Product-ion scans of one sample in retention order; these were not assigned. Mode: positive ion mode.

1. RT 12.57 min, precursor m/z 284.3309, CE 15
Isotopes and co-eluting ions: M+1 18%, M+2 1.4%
284.3312 (999)

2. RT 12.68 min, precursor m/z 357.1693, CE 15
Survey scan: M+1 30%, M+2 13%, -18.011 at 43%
104.9827 (31)
118.9983 (355)
119.0861 (114)
119.9975 (33)
120.0019 (30)
121.0131 (110)
134.9941 (40)
135.0631 (37)
137.0083 (173)
145.0447 (32)
153.0052 (44)
159.0624 (33)
179.0340 (999)
180.0355 (163)
181.0126 (30)
181.0298 (56)
193.0500 (73)
195.0291 (542)
195.0635 (41)
196.0314 (95)
197.0286 (46)
197.0451 (161)
198.0445 (47)
213.0387 (77)
219.0634 (95)
237.0749 (39)
255.0645 (114)
255.0701 (42)

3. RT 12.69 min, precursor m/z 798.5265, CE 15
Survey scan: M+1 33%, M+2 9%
124.9970 (70)
162.9548 (82)
184.0729 (999)
313.2747 (81)
465.2312 (61)
466.2402 (60)
575.4885 (60)
613.4746 (39)
614.4442 (51)
614.4599 (39)
614.4817 (64)
616.4852 (41)
619.4693 (485)
702.0059 (38)
713.1749 (49)
722.4910 (41)
737.4468 (166)
737.4651 (55)
738.4480 (408)
738.4647 (191)
739.4547 (579)
740.4539 (70)
741.4597 (71)
743.4497 (112)
743.4652 (146)
752.4168 (38)
796.5161 (73)
798.5206 (844)

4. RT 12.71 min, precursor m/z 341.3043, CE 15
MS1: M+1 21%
109.1014 (26)
111.0842 (18)
119.1515 (15)
133.8246 (16)
154.1332 (44)
170.1549 (22)
184.0728 (18)
208.8286 (22)
213.8256 (17)
214.8671 (21)
215.1219 (18)
218.7698 (16)
219.0190 (18)
229.1238 (15)
240.2327 (29)
257.9373 (25)
267.2661 (21)
283.2627 (35)
284.2603 (23)
285.2797 (43)
286.2773 (15)
298.1930 (19)
303.0935 (16)
317.0000 (26)
319.8058 (16)
321.6648 (17)
331.3875 (19)
341.3046 (999)

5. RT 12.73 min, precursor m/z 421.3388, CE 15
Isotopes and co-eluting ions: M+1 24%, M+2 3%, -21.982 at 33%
133.1000 (122)
135.1189 (164)
152.1483 (122)
155.0110 (204)
157.0869 (197)
159.1142 (174)
160.1164 (164)
185.0946 (122)
195.1331 (188)
203.0416 (216)
213.0682 (249)
242.0629 (122)
242.1967 (136)
245.1038 (202)
246.1439 (188)
270.2467 (197)
284.9677 (131)
297.2946 (160)
311.1218 (183)
317.1362 (155)
337.1813 (178)
353.1317 (160)
363.3382 (527)
363.7731 (155)
372.1367 (136)
394.2156 (131)
395.1309 (150)
421.3434 (999)

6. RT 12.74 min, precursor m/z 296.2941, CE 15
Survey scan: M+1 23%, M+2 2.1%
118.9971 (325)
119.0008 (246)
119.9967 (108)
134.9944 (999)
137.0066 (248)
137.0129 (184)
153.0056 (294)
159.0637 (150)
179.0341 (145)
195.0254 (754)
195.0316 (812)
195.0592 (242)
195.0655 (402)
196.0299 (491)
196.0636 (326)
211.0765 (99)
213.0413 (304)
213.0455 (148)
213.0702 (181)
217.0251 (99)
237.0741 (95)
252.9217 (92)
253.0181 (103)
255.0619 (437)
255.0696 (215)
256.0689 (333)
273.0711 (121)
296.2942 (149)

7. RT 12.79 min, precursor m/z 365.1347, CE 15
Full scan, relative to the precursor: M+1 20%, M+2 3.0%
105.0326 (42)
121.1014 (16)
129.9071 (18)
133.1058 (32)
138.0569 (33)
151.0475 (16)
156.9791 (17)
157.1022 (35)
171.1180 (17)
197.1344 (26)
210.1060 (24)
231.1357 (18)
234.2497 (24)
238.1189 (16)
240.2321 (33)
241.2385 (19)
242.2637 (20)
243.0873 (25)
243.0961 (41)
245.0588 (16)
283.1003 (24)
288.9661 (18)
318.6856 (19)
324.3299 (17)
326.9605 (21)
338.2249 (16)
348.8931 (18)
365.1361 (999)

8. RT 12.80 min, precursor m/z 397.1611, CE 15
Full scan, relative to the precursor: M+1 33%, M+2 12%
118.9979 (419)
119.0857 (84)
120.9957 (25)
121.0147 (133)
122.0132 (34)
135.0626 (33)
137.0087 (200)
137.0421 (26)
153.0015 (34)
159.0621 (24)
179.0344 (999)
180.0360 (187)
181.0353 (26)
193.0520 (24)
195.0289 (579)
196.0319 (128)
197.0453 (238)
213.0371 (29)
213.0438 (26)
219.0631 (71)
219.0693 (29)
220.0672 (27)
221.0837 (58)
237.0711 (37)
237.0776 (62)
255.0655 (103)
296.2943 (24)
397.1614 (202)

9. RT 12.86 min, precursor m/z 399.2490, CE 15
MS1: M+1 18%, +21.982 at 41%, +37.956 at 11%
109.0204 (233)
118.9987 (398)
135.0918 (209)
143.0089 (999)
145.0511 (209)
179.0299 (501)
179.0361 (562)
180.0364 (542)
184.0716 (364)
191.1411 (310)
195.0246 (271)
195.0312 (544)
196.0313 (221)
196.0613 (221)
197.0451 (329)
199.0718 (696)
219.0636 (303)
231.0758 (221)
235.0609 (310)
249.1890 (272)
296.2900 (533)
299.1614 (259)
300.1660 (253)
316.9578 (259)
328.1453 (341)
362.1112 (221)
375.1595 (234)
379.1297 (215)

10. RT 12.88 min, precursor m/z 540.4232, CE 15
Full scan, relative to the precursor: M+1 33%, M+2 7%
103.0578 (278)
121.0148 (172)
131.0476 (200)
131.1079 (222)
133.0897 (172)
184.0707 (513)
184.0784 (182)
187.1109 (172)
202.9208 (172)
221.0841 (822)
225.1622 (233)
227.1392 (189)
227.1987 (312)
227.2043 (427)
283.2591 (530)
311.2974 (278)
340.3144 (999)
340.3249 (665)
341.3251 (814)
343.0302 (183)
355.2848 (183)
355.3264 (265)
366.3364 (217)
376.1920 (333)
400.1664 (178)
487.3690 (183)
524.6476 (267)
540.4186 (195)

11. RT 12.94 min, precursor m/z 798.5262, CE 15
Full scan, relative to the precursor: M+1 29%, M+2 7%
125.0004 (92)
146.9823 (58)
162.9567 (52)
184.0731 (921)
185.0793 (68)
597.4719 (28)
613.4630 (55)
614.4548 (36)
614.4744 (183)
615.4858 (31)
619.4666 (297)
737.4487 (170)
738.4523 (999)
738.4884 (29)
739.4379 (185)
739.4520 (592)
739.4692 (179)
740.4300 (45)
740.4542 (84)
740.4703 (84)
741.4592 (31)
743.4478 (33)
743.4632 (77)
782.5644 (35)
796.5031 (69)
796.5312 (71)
798.5219 (923)
798.5381 (478)

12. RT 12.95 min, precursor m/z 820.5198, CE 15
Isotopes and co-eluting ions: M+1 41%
125.0004 (31)
162.9553 (76)
184.0734 (635)
185.0772 (24)
599.4968 (47)
600.5065 (28)
636.4682 (36)
637.4474 (47)
637.4761 (198)
638.4607 (50)
638.4791 (34)
639.4678 (59)
639.4879 (71)
641.4578 (24)
754.5262 (72)
754.5437 (31)
759.4385 (28)
760.4297 (122)
760.4487 (26)
761.4443 (944)
761.4789 (71)
762.4492 (279)
762.4676 (110)
763.4634 (539)
764.4681 (143)
804.5452 (72)
805.5713 (30)
820.5173 (999)

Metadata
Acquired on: Waters SYNAPT G2-S
